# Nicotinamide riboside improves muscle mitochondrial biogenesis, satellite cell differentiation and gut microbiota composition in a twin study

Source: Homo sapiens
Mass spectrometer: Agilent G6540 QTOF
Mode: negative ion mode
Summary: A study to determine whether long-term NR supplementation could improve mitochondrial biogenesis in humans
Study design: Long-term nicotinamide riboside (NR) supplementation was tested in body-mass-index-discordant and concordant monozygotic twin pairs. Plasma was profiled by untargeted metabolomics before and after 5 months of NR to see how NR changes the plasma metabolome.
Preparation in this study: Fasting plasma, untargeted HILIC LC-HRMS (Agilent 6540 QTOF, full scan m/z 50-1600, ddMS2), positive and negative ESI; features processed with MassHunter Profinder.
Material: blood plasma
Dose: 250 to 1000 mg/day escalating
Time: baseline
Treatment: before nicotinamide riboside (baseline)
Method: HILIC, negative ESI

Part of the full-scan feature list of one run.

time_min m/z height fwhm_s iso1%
11.08 298.996 9.8e2 15 -
11.08 302.992 9.1e2 3 -
11.08 939.007 8.5e2 58 -
11.09 552.997 1.2e3 17 -
11.09 691.000 1.2e3 23 -
11.09 881.001 1.0e3 7 -
11.09 282.998 8.0e2 17 -
11.10 658.996 1.2e3 13 -
11.10 632.999 1.2e3 27 -
11.10 226.994 1.1e3 20 -
11.10 320.997 1.1e3 3 -
11.10 763.001 1.0e3 21 -
11.10 795.009 9.8e2 4 -
11.10 739.008 9.7e2 7 -
11.10 284.999 8.3e2 12 -
11.11 274.991 1.1e3 9 -
11.11 342.995 1.1e3 10 -
11.12 454.998 1.2e3 15 -
11.12 641.004 1.2e3 4 -
11.12 259.000 1.2e3 23 -
11.12 428.997 1.1e3 10 -
11.12 378.990 1.1e3 7 -
11.12 731.004 1.0e3 16 -
11.12 242.989 1.0e3 24 -
11.12 590.994 1.0e3 21 -
11.12 622.996 9.5e2 7 -
11.12 845.014 8.9e2 3 -
11.12 889.011 8.5e2 16 -
11.12 273.000 8.2e2 9 -
11.13 747.002 1.1e3 66 -
11.13 663.002 1.1e3 21 -
11.13 412.993 1.1e3 38 -
11.13 482.991 1.1e3 3 -
11.13 492.994 1.0e3 9 -
11.13 556.999 9.7e2 9 -
11.13 757.002 9.0e2 11 -
11.13 807.001 8.1e2 17 -
11.14 366.993 1.2e3 15 -
11.14 616.998 1.1e3 22 -
11.14 751.004 1.1e3 22 -
11.14 611.000 1.1e3 11 -
11.14 527.001 1.1e3 8 -
11.14 657.006 1.0e3 7 -
11.14 462.995 1.0e3 26 -
11.14 284.994 9.3e2 6 -
11.14 783.001 8.6e2 42 -
11.14 735.008 8.6e2 5 -
11.15 280.986 1.2e3 9 -
11.15 594.992 1.2e3 12 -
11.15 364.995 9.8e2 7 -
11.15 714.998 9.5e2 18 -
11.15 305.001 9.1e2 7 -
11.15 823.003 8.7e2 39 -
11.15 847.003 8.7e2 25 -
11.15 885.004 8.7e2 8 -
11.15 877.007 8.0e2 19 -
11.16 553.002 9.7e2 2 -
11.16 789.003 9.6e2 43 -
11.16 911.007 8.8e2 20 -
11.16 290.998 8.3e2 14 -
11.17 631.003 1.2e3 32 -
11.17 455.000 1.2e3 13 -
11.17 711.000 1.2e3 17 -
11.17 367.000 1.1e3 4 -
11.17 801.007 1.1e3 23 -
11.17 733.001 1.1e3 23 -
11.17 250.994 1.0e3 15 -
11.17 857.003 8.0e2 10 -
11.18 352.988 9.6e2 9 -
11.18 893.003 8.6e2 49 -
11.18 797.001 8.1e2 17 -
11.19 550.999 1.2e3 17 -
11.19 588.999 1.2e3 17 -
11.19 765.003 1.1e3 24 -
11.19 647.000 1.1e3 34 -
11.19 685.001 1.1e3 20 -
11.19 362.999 1.1e3 5 -
11.19 446.988 9.7e2 4 -
11.19 830.997 9.1e2 4 -
11.19 827.006 8.7e2 21 -
11.19 260.997 8.3e2 12 -
11.20 781.005 1.1e3 11 -
11.20 653.003 9.7e2 13 -
11.20 815.005 9.4e2 44 -
11.20 240.992 9.1e2 12 -
11.20 791.004 8.8e2 15 -
11.20 897.008 8.6e2 6 -
11.21 384.998 1.1e3 5 -
11.21 442.992 1.1e3 12 -
11.21 380.992 1.1e3 18 -
11.21 334.988 1.0e3 13 -
11.21 730.996 9.8e2 6 -
11.21 727.005 9.5e2 30 -
11.21 278.993 9.3e2 6 -
11.21 903.012 9.0e2 18 -
11.21 969.009 8.6e2 34 -
11.21 887.001 8.5e2 15 -
11.21 949.004 8.4e2 17 -
11.21 936.999 8.1e2 18 -
11.22 460.996 1.3e3 48 -
11.22 352.994 1.2e3 13 -
11.22 683.005 1.1e3 13 -
11.22 479.001 8.5e2 6 -
11.22 852.999 8.3e2 14 -
11.22 826.995 8.1e2 6 -
11.23 669.001 1.2e3 15 -
11.23 622.999 1.2e3 13 -
11.23 330.998 1.2e3 12 -
11.23 901.007 1.1e3 24 -
11.23 829.003 1.0e3 32 -
11.23 841.013 1.0e3 7 -
11.23 799.007 9.9e2 29 -
11.23 831.008 8.9e2 39 -
11.23 176.998 8.8e2 22 -
11.23 284.991 8.7e2 6 -
11.23 723.008 8.0e2 7 -
11.24 537.000 1.2e3 26 -
11.24 362.989 1.2e3 9 -
11.24 741.002 9.5e2 32 -
11.24 274.990 8.0e2 4 -
11.24 328.991 8.0e2 4 -
11.25 422.995 1.2e3 4 -
11.25 506.998 1.1e3 6 -
11.25 702.999 1.0e3 40 -
11.25 821.005 1.0e3 62 -
11.25 817.004 9.8e2 35 -
11.25 793.006 9.3e2 13 -
11.25 733.008 9.0e2 7 -
11.26 410.994 1.3e3 22 -
11.26 526.992 1.2e3 7 -
11.26 529.000 1.2e3 20 -
11.26 693.002 1.2e3 26 -
11.26 594.998 1.2e3 10 -
11.26 316.991 1.1e3 13 -
11.26 671.003 1.1e3 24 -
11.26 869.001 9.4e2 19 -
11.26 859.007 9.2e2 54 -
11.26 943.005 8.9e2 17 -
11.28 579.005 1.2e3 9 -
11.28 557.001 1.1e3 2 -
11.28 885.002 8.1e2 2 -
11.29 861.002 1.2e3 20 -
11.29 739.002 1.2e3 30 -
11.29 280.989 1.1e3 8 -
11.29 805.004 1.1e3 66 -
11.29 563.005 9.8e2 6 -
11.29 286.992 9.6e2 8 -
11.30 590.992 1.2e3 4 -
11.30 250.992 1.2e3 6 -
11.30 513.001 1.2e3 6 -
11.30 825.003 1.1e3 29 -
11.30 302.993 8.8e2 7 -
11.30 945.005 8.2e2 29 -
11.30 1031.012 8.0e2 25 -
11.31 334.993 1.2e3 19 -
11.31 777.005 1.1e3 9 -
11.31 625.000 1.1e3 20 -
11.31 751.002 1.1e3 33 -
11.31 478.995 1.1e3 32 -
11.31 628.995 1.1e3 6 -
11.31 797.008 9.7e2 13 -
11.31 875.011 8.2e2 4 -
11.31 961.007 8.1e2 39 -
11.32 566.998 1.3e3 28 -
11.32 643.001 1.2e3 32 -
11.32 729.003 1.2e3 45 -
11.32 553.000 1.2e3 6 -
11.32 274.994 1.1e3 23 -
11.32 561.002 1.1e3 4 -
11.32 611.002 1.0e3 7 -
11.32 745.001 1.0e3 35 -
11.32 362.996 9.8e2 5 -
11.32 919.009 9.4e2 64 -
11.32 851.009 9.3e2 35 -
11.32 947.017 8.4e2 4 -
11.32 883.000 8.2e2 9 -
11.33 602.997 1.2e3 48 -
11.33 773.003 1.1e3 37 -
11.33 330.990 1.1e3 11 -
11.33 743.009 1.1e3 7 -
11.33 913.006 1.0e3 39 -
11.33 246.984 1.0e3 27 -
11.33 288.996 1.0e3 31 -
11.33 841.003 9.9e2 34 -
11.33 802.999 9.4e2 10 -
11.33 759.010 8.7e2 12 -
11.33 977.008 8.6e2 29 -
11.33 304.995 8.4e2 12 -
11.34 242.988 1.2e3 10 -
11.34 849.002 9.9e2 19 -
11.34 666.996 8.6e2 4 -
11.34 855.000 8.4e2 22 -
11.35 520.996 1.2e3 42 -
11.35 733.002 1.2e3 54 -
11.35 506.993 1.1e3 7 -
11.35 731.002 1.1e3 6 -
11.35 312.990 9.4e2 17 -
11.35 258.995 8.6e2 5 -
11.35 248.995 8.3e2 7 -
11.35 959.006 8.0e2 32 -
11.36 392.991 1.3e3 28 -
11.36 619.001 1.2e3 65 -
11.36 725.002 1.2e3 47 -
11.36 757.006 1.1e3 11 -
11.36 723.002 1.1e3 45 -
11.36 749.002 1.0e3 56 -
11.36 608.994 9.5e2 3 46
11.36 762.999 9.5e2 7 -
11.36 929.005 8.0e2 43 -
11.37 809.007 9.9e2 43 -
11.37 552.990 9.1e2 2 -
11.37 792.999 8.8e2 11 -
11.38 556.998 1.2e3 29 -
11.38 761.002 1.2e3 29 -
11.38 753.002 1.1e3 39 -
11.38 889.007 8.5e2 23 -
11.39 562.999 1.1e3 59 -
11.39 514.998 1.1e3 42 -
11.39 783.008 9.4e2 23 -
11.39 909.009 9.3e2 28 -
11.39 933.001 8.2e2 17 -
11.40 713.005 1.2e3 35 -
11.40 426.989 1.2e3 3 -
11.40 743.001 1.2e3 41 -
11.40 673.000 1.1e3 43 -
11.40 312.993 1.0e3 7 -
11.40 801.010 9.8e2 13 -
11.40 921.008 8.6e2 29 -
11.41 629.004 1.2e3 7 -
11.41 711.001 1.1e3 27 -
11.41 695.004 1.1e3 17 -
11.41 709.001 1.0e3 36 -
11.41 348.997 9.5e2 7 -
11.42 378.991 1.1e3 8 -
11.42 247.000 1.1e3 14 -
11.42 496.997 1.1e3 39 -
11.42 284.998 9.7e2 6 -
11.43 769.004 1.2e3 39 -
11.43 605.000 1.2e3 30 -
11.43 721.002 1.2e3 24 49
11.43 763.007 1.2e3 11 -
11.43 278.994 1.1e3 6 -
11.43 616.997 1.1e3 7 -
11.43 713.000 1.1e3 20 -
11.43 847.008 1.0e3 31 -
11.43 212.995 8.2e2 17 -
11.43 957.011 8.1e2 73 -
11.44 719.003 1.2e3 30 -
11.44 649.003 1.2e3 7 -
11.44 298.998 1.0e3 23 -
11.44 744.991 9.0e2 4 -
11.44 330.985 8.6e2 6 -
11.45 587.005 1.0e3 6 -
11.45 907.016 8.6e2 13 -
11.46 470.993 1.2e3 11 -
11.46 444.997 1.2e3 7 -
11.46 755.007 1.0e3 21 -
11.47 857.007 1.2e3 28 -
11.47 644.997 1.2e3 12 -
11.47 528.994 1.2e3 18 -
11.47 666.993 1.1e3 4 -
11.47 771.006 1.1e3 23 -
11.47 641.003 1.0e3 7 -
11.47 819.000 8.8e2 17 -
11.48 558.997 1.2e3 21 -
11.48 691.000 1.1e3 35 -
11.48 694.994 9.8e2 6 -
11.48 863.005 9.5e2 58 -
11.48 845.002 9.5e2 18 -
11.49 526.997 1.2e3 41 -
11.49 704.994 1.1e3 7 -
11.49 741.001 1.1e3 15 -
11.49 785.004 1.0e3 43 -
11.49 731.007 9.8e2 6 -
11.49 853.004 9.3e2 11 -
11.49 907.004 9.3e2 50 -
11.49 291.005 9.1e2 5 -
11.49 871.009 8.3e2 10 -
11.50 645.004 1.2e3 7 51
11.50 352.996 1.1e3 7 -
11.50 831.001 1.0e3 16 -
11.50 899.005 9.7e2 49 -
11.50 688.992 9.2e2 6 -
11.50 823.012 8.8e2 7 -
11.50 777.003 8.6e2 12 -
11.51 455.001 1.3e3 6 -
11.51 428.999 1.2e3 7 -
11.51 242.991 8.4e2 11 -
11.51 987.009 8.1e2 21 -
11.52 648.999 1.2e3 38 -
11.52 620.997 1.1e3 51 -
11.52 119.036 9.0e2 18 -
11.52 933.007 8.3e2 49 -
11.52 979.007 8.1e2 18 -
11.53 476.995 1.2e3 26 -
11.53 610.999 1.1e3 13 -
11.53 364.991 1.0e3 17 -
11.53 693.006 1.0e3 11 -
11.53 629.001 1.0e3 7 -
11.53 843.008 1.0e3 12 -
11.53 292.986 9.7e2 5 -
11.53 875.006 9.0e2 61 -
11.53 703.010 8.9e2 6 -
11.53 767.009 8.8e2 12 -
11.54 553.000 1.3e3 17 -
11.54 739.000 1.1e3 30 -
11.54 310.994 1.1e3 17 -
11.54 362.992 1.0e3 8 -
11.54 652.999 1.0e3 28 -
11.54 236.981 9.9e2 32 -
11.54 921.014 8.2e2 13 -
11.54 206.990 8.1e2 23 -
11.55 616.999 1.2e3 10 -
11.55 779.002 1.2e3 66 -
11.55 663.003 1.1e3 29 -
11.55 240.994 9.6e2 16 -
11.55 330.998 9.1e2 4 -
11.55 827.007 8.8e2 21 -
11.56 462.997 1.2e3 14 -
11.56 582.998 1.2e3 44 -
11.56 536.994 1.2e3 7 -
11.56 759.001 1.1e3 20 -
11.56 718.996 1.1e3 7 -
11.56 954.996 9.1e2 6 -
11.57 891.009 1.0e3 49 -
11.57 717.007 1.0e3 4 -
11.57 514.994 1.0e3 12 -
11.57 781.001 9.1e2 18 -
11.58 380.996 1.2e3 41 -
11.58 639.000 1.2e3 39 -
11.58 771.011 1.1e3 11 -
11.58 412.992 1.1e3 5 -
11.58 226.993 1.1e3 5 -
11.58 811.005 1.1e3 36 -
11.58 903.006 9.8e2 9 -
11.58 610.998 9.8e2 4 -
11.58 973.009 9.4e2 40 -
11.58 720.995 8.6e2 4 -
11.59 578.999 1.1e3 20 -
11.59 320.996 1.1e3 37 -
11.59 775.009 1.1e3 15 -
11.59 757.005 1.0e3 10 -
11.59 328.986 8.8e2 6 -
11.60 530.999 1.3e3 32 -
11.60 768.996 1.2e3 10 -
11.60 642.998 1.1e3 12 -
11.60 452.992 1.1e3 6 -
11.60 113.989 9.3e2 17 -
11.60 849.003 9.1e2 7 -
11.60 905.006 8.5e2 45 -
11.61 537.002 1.1e3 4 -
11.61 825.001 1.1e3 15 -
11.61 807.007 9.9e2 23 -
11.61 362.999 8.6e2 8 -
11.61 1006.997 8.1e2 2 -
11.62 280.985 1.3e3 7 -
11.62 284.996 1.1e3 21 -
11.62 834.995 9.5e2 4 -
11.62 238.996 8.5e2 31 -
11.63 360.992 1.2e3 16 -
11.63 558.995 1.2e3 17 -
11.63 475.001 1.2e3 6 -
11.63 494.991 1.2e3 4 -
11.63 492.997 1.2e3 24 -
11.63 282.999 1.1e3 32 -
11.63 511.002 1.0e3 4 -
11.63 901.005 9.1e2 15 -
11.63 927.006 8.9e2 54 -
11.64 372.993 1.2e3 13 -
11.64 671.000 1.2e3 19 -
11.64 624.998 1.2e3 10 -
11.64 242.988 9.4e2 24 -
11.65 722.997 9.7e2 7 -
11.66 471.004 1.2e3 4 -
11.66 683.000 1.1e3 12 -
11.66 799.003 9.9e2 35 -
11.67 695.001 1.1e3 23 -
11.67 801.007 1.0e3 28 -
11.68 488.991 1.2e3 8 -
11.68 689.001 1.1e3 52 -
11.68 708.995 1.0e3 18 -
11.68 765.011 9.8e2 7 -
11.68 885.008 8.2e2 29 -
11.69 533.000 1.2e3 9 -
11.69 613.000 1.2e3 43 -
11.69 700.999 1.1e3 15 -
11.69 444.989 1.1e3 7 -
11.69 813.012 9.9e2 9 -
11.69 290.990 9.4e2 5 -
11.69 879.014 8.0e2 10 -
11.70 769.007 1.0e3 6 -
11.70 476.990 1.0e3 11 -
11.70 793.007 9.1e2 11 -
11.70 807.007 8.2e2 6 -
11.71 536.998 1.3e3 23 -
11.71 378.998 1.2e3 9 -
11.71 512.996 1.2e3 12 -
11.71 312.989 1.0e3 6 -
11.72 693.002 1.2e3 3 -
11.73 368.995 1.2e3 4 -
